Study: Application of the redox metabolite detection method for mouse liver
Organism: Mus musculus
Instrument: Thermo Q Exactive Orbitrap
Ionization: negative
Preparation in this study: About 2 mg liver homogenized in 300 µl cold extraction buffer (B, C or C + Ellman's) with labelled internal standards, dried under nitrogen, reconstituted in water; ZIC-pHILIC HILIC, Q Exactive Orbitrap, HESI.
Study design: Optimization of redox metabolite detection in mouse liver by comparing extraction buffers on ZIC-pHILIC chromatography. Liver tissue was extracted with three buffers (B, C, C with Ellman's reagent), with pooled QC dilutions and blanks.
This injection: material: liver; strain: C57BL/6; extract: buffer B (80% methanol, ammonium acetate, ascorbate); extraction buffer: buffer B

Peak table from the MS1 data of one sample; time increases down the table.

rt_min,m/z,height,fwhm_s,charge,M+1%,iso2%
0.08,294.831,1.2e5,3,-,-,-
0.11,131.036,5.8e4,8,-,-,-
0.11,394.966,4.4e4,3,-,-,-
0.11,105.056,2.5e4,21,-,-,-
0.13,108.021,2.2e4,23,-,-,-
0.13,181.087,2.0e4,6,-,-,-
0.16,136.892,2.8e4,8,-,-,-
0.16,256.846,2.7e4,5,-,-,-
0.16,165.031,2.1e4,9,-,-,-
0.16,163.077,2.0e4,11,-,-,-
0.18,294.831,1.1e5,3,1,31,-
0.18,126.092,2.1e4,11,-,-,-
0.18,238.913,2.0e4,8,-,-,-
0.21,139.015,2.4e4,32,-,-,-
0.21,77.970,2.1e4,9,-,-,-
0.21,113.036,1.9e4,6,-,-,-
0.23,149.010,2.6e4,8,-,-,-
0.23,187.061,2.4e4,6,-,-,-
0.23,153.992,2.0e4,14,-,-,-
0.26,162.960,5.0e4,12,-,-,-
0.26,131.037,4.7e4,8,-,-,-
0.26,123.045,2.0e4,8,-,-,-
0.26,108.046,1.9e4,18,-,-,-
0.28,294.831,1.0e5,3,-,-,-
0.28,96.970,2.3e4,51,-,-,-
0.28,107.934,2.2e4,17,-,-,-
0.33,223.134,2.7e4,8,-,-,-
0.33,163.077,1.9e4,20,-,-,-
0.33,136.949,1.9e4,20,-,-,-
0.38,157.051,2.4e4,23,-,-,-
0.38,75.045,2.3e4,29,-,-,-
0.38,317.890,2.0e4,5,-,-,-
0.41,232.925,3.3e4,3,-,-,-
0.41,97.030,2.4e4,23,-,-,-
0.41,394.965,2.4e4,11,-,-,-
0.43,86.000,8.6e4,111,-,-,-
0.43,131.037,3.9e4,6,-,-,-
0.43,123.045,2.6e4,24,-,-,-
0.43,123.009,2.0e4,8,-,-,-
0.43,236.174,2.0e4,5,-,-,-
